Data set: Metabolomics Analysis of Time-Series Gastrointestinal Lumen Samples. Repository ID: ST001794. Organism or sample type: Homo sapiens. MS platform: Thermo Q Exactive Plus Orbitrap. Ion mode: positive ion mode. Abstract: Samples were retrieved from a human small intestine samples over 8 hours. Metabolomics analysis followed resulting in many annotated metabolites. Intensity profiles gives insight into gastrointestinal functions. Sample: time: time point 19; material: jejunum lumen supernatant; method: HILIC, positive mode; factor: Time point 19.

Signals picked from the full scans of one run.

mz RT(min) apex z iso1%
291.9759 7.12 1.9e5 - -
375.9375 7.12 1.4e5 - -
767.2562 7.12 1.4e5 - -
83.0606 7.13 5.9e5 - -
386.0004 7.13 1.9e5 - -
645.3392 7.14 1.8e6 1 32
218.0771 7.14 1.3e6 - -
141.1588 7.14 1.2e6 - -
683.2950 7.14 1.2e6 1 35
302.0385 7.14 2.6e5 - -
220.0755 7.14 1.9e5 - -
274.8741 7.14 1.9e5 - -
106.0866 7.14 1.6e5 - -
77.0388 7.15 1.3e6 - -
118.0656 7.15 1.7e6 - -
214.0313 7.15 5.7e5 - -
114.8930 7.15 3.1e5 - -
67.4853 7.15 2.4e5 - -
144.1023 7.16 1.4e6 1 6
122.0637 7.16 1.9e5 - -
202.1032 7.16 1.3e5 - -
100.1123 7.17 5.9e5 - -
112.8960 7.18 8.6e5 - -
629.3650 7.18 1.3e5 - -
115.1234 7.19 1.2e6 - -
214.0678 7.19 1.3e5 - -
79.0214 7.20 2.7e5 - -
88.1123 7.24 6.9e5 - -
96.9221 7.24 1.7e5 - -
118.0654 7.25 2.0e6 - -
96.0810 7.25 2.7e5 - -
102.1280 7.26 1.8e6 - -
229.1554 7.26 1.5e6 1 13
85.0286 7.26 2.4e5 - -
115.1233 7.27 1.6e6 - -
206.1362 7.27 3.9e5 - -
130.0866 7.27 2.7e5 - -
143.1547 7.28 5.2e5 - -
92.0372 7.28 1.7e5 - -
176.1399 7.29 2.0e5 - -
196.1555 7.29 1.4e5 - -
126.1369 7.29 1.5e6 - -
96.1594 7.29 1.4e6 - -
185.1964 7.29 1.3e6 - -
128.1404 7.29 5.8e5 - -
64.1032 7.29 3.3e5 - -
66.1157 7.29 1.9e5 - -
176.0664 7.29 1.5e5 - -
86.0966 7.30 1.2e6 - -
149.1251 7.30 5.7e5 - -
165.0991 7.30 2.9e5 - -
431.3854 7.30 1.7e5 - -
171.1807 7.30 1.3e5 - -
157.1341 7.30 1.3e5 - -
118.0655 7.31 2.0e6 - -
260.0540 7.31 2.4e5 - -
202.1033 7.31 1.6e5 - -
115.1233 7.32 1.7e6 - -
141.1588 7.32 1.1e6 - -
72.0810 7.32 8.0e5 - -
95.1532 7.32 4.4e5 - -
196.0238 7.32 2.4e5 - -
244.0802 7.32 2.0e5 - -
162.9075 7.32 1.6e5 - -
122.0815 7.32 1.5e5 - -
186.1292 7.33 8.0e5 - -
115.0869 7.33 4.1e5 - -
137.0690 7.33 2.3e5 - -
89.1075 7.33 1.7e5 - -
118.0656 7.35 1.6e6 - -
75.1001 7.36 1.9e6 - -
142.0043 7.37 1.6e5 - -
214.0343 7.37 4.9e5 - -
144.1023 7.37 2.2e5 - -
62.0604 7.38 2.0e6 1 2
77.0388 7.38 1.3e6 - -
246.0956 7.39 4.5e5 - -
224.1137 7.39 3.7e5 - -
237.1242 7.39 3.3e5 - -
127.1431 7.39 1.6e6 - -
214.1481 7.39 5.0e5 - -
214.0675 7.39 1.3e5 - -
143.1547 7.41 5.9e5 - -
112.0953 7.41 4.3e5 - -
214.1444 7.41 3.5e5 - -
72.0810 7.41 9.0e5 - -
75.0936 7.41 2.5e5 - -
88.1123 7.43 6.0e5 1 5
80.9481 7.45 3.3e5 - -
260.1520 7.45 2.1e5 - -
118.0654 7.46 1.7e6 - -
88.1123 7.46 7.2e5 - -
214.0305 7.46 4.3e5 - -
74.0846 7.46 3.8e5 - -
74.1080 7.46 3.7e5 - -
69.0450 7.47 1.5e5 - -
115.1233 7.49 1.9e6 - -
72.0810 7.49 8.5e5 - -
217.1550 7.49 3.1e5 - -
282.1207 7.52 1.8e5 - -
